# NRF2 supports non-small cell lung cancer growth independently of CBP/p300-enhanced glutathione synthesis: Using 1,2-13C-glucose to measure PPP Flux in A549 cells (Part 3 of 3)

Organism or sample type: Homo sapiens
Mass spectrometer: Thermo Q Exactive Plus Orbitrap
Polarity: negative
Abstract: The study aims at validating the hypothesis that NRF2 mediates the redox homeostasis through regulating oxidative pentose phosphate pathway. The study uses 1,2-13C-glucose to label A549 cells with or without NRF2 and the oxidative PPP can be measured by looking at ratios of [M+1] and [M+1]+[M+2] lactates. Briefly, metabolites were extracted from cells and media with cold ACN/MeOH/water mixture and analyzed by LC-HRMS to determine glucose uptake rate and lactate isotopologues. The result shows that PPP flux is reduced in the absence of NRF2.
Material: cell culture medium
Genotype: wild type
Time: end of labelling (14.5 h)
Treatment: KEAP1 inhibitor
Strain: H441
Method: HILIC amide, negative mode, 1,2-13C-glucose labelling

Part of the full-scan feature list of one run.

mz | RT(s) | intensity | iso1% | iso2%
359.296 | 55 | 5.4e5 | 23 | -
251.059 | 55 | 1.7e5 | - | -
367.358 | 55 | 1.6e5 | - | -
354.855 | 55 | 1.3e5 | - | -
381.374 | 55 | 1.1e5 | - | -
353.342 | 55 | 1.0e5 | - | -
445.085 | 55 | 9.5e4 | - | -
356.852 | 55 | 9.4e4 | - | -
467.214 | 55 | 9.1e4 | - | -
159.914 | 55 | 8.5e4 | - | -
134.864 | 55 | 8.4e4 | - | -
490.398 | 55 | 7.7e4 | - | -
339.327 | 56 | 6.6e5 | 28 | -
149.008 | 56 | 4.2e5 | - | -
527.235 | 56 | 3.8e5 | 37 | -
513.219 | 56 | 1.8e5 | - | -
171.065 | 56 | 1.7e5 | - | -
213.963 | 56 | 1.4e5 | - | -
511.277 | 56 | 1.3e5 | - | -
447.134 | 56 | 1.2e5 | - | -
623.573 | 56 | 9.3e4 | - | -
178.842 | 56 | 8.6e4 | - | -
387.097 | 56 | 8.0e4 | - | -
112.945 | 56 | 7.6e4 | - | -
208.072 | 56 | 7.3e4 | - | -
521.082 | 56 | 3.4e5 | 40 | 25
388.816 | 56 | 1.9e5 | - | -
363.184 | 56 | 1.4e5 | - | -
159.065 | 56 | 1.0e5 | - | -
655.421 | 56 | 8.4e4 | - | -
201.849 | 56 | 7.8e4 | - | -
136.050 | 56 | 7.3e4 | - | -
351.185 | 56 | 3.2e5 | - | -
235.064 | 56 | 2.9e5 | - | -
386.819 | 56 | 1.6e5 | - | -
425.306 | 56 | 1.1e5 | - | -
598.516 | 56 | 8.9e4 | - | -
448.947 | 56 | 7.5e4 | - | -
311.295 | 56 | 8.9e5 | - | -
388.155 | 56 | 8.2e5 | 25 | -
343.170 | 56 | 5.0e5 | 27 | -
297.280 | 56 | 3.6e5 | - | -
264.160 | 56 | 1.6e5 | - | -
286.951 | 56 | 7.5e4 | - | -
581.049 | 57 | 2.7e5 | - | -
82.028 | 57 | 2.1e5 | - | -
325.311 | 57 | 1.9e5 | - | -
195.138 | 57 | 1.3e5 | - | -
226.061 | 57 | 1.3e5 | - | -
99.924 | 57 | 1.2e5 | - | -
390.813 | 57 | 9.9e4 | - | -
381.029 | 57 | 9.4e4 | - | -
471.172 | 57 | 8.4e4 | - | -
428.873 | 57 | 8.4e4 | - | -
68.994 | 57 | 5.1e5 | - | -
381.195 | 57 | 2.1e5 | - | -
422.257 | 57 | 1.8e5 | - | -
92.020 | 57 | 1.7e5 | - | -
225.080 | 57 | 1.7e5 | - | -
253.074 | 57 | 1.4e5 | - | -
275.165 | 57 | 1.3e5 | - | -
242.176 | 57 | 1.2e6 | 17 | -
119.016 | 57 | 1.1e6 | - | -
157.122 | 57 | 1.1e6 | 14 | -
365.267 | 57 | 7.9e5 | - | -
233.154 | 57 | 7.7e5 | 14 | -
390.240 | 57 | 5.5e5 | 25 | -
329.270 | 57 | 4.5e5 | 28 | -
259.813 | 57 | 3.7e5 | - | -
261.813 | 57 | 3.2e5 | - | -
93.000 | 57 | 2.9e5 | - | -
241.039 | 57 | 2.6e5 | - | -
312.299 | 57 | 2.4e5 | - | -
343.285 | 57 | 2.1e5 | - | -
74.989 | 57 | 2.1e5 | - | -
582.049 | 57 | 2.1e5 | - | -
567.536 | 57 | 1.6e5 | - | -
419.051 | 57 | 1.5e5 | - | -
309.280 | 57 | 1.3e5 | - | -
221.154 | 57 | 1.2e5 | - | -
359.084 | 57 | 1.2e5 | - | -
451.151 | 57 | 1.1e5 | - | -
473.385 | 57 | 7.9e4 | - | -
249.970 | 57 | 8.5e5 | - | -
507.030 | 57 | 6.7e5 | 54 | 20
389.077 | 57 | 5.3e5 | - | -
92.024 | 57 | 4.5e5 | - | -
369.301 | 57 | 3.1e5 | - | -
154.993 | 57 | 3.0e5 | - | -
279.233 | 57 | 2.7e5 | - | -
70.816 | 57 | 2.6e5 | - | -
167.019 | 57 | 2.3e5 | - | -
337.187 | 57 | 2.0e5 | - | -
326.270 | 57 | 1.9e5 | - | -
421.299 | 57 | 1.8e5 | - | -
393.268 | 57 | 1.5e5 | - | -
93.018 | 57 | 1.4e5 | - | -
295.264 | 57 | 1.3e5 | - | -
285.010 | 57 | 9.8e4 | - | -
128.009 | 57 | 9.2e4 | - | -
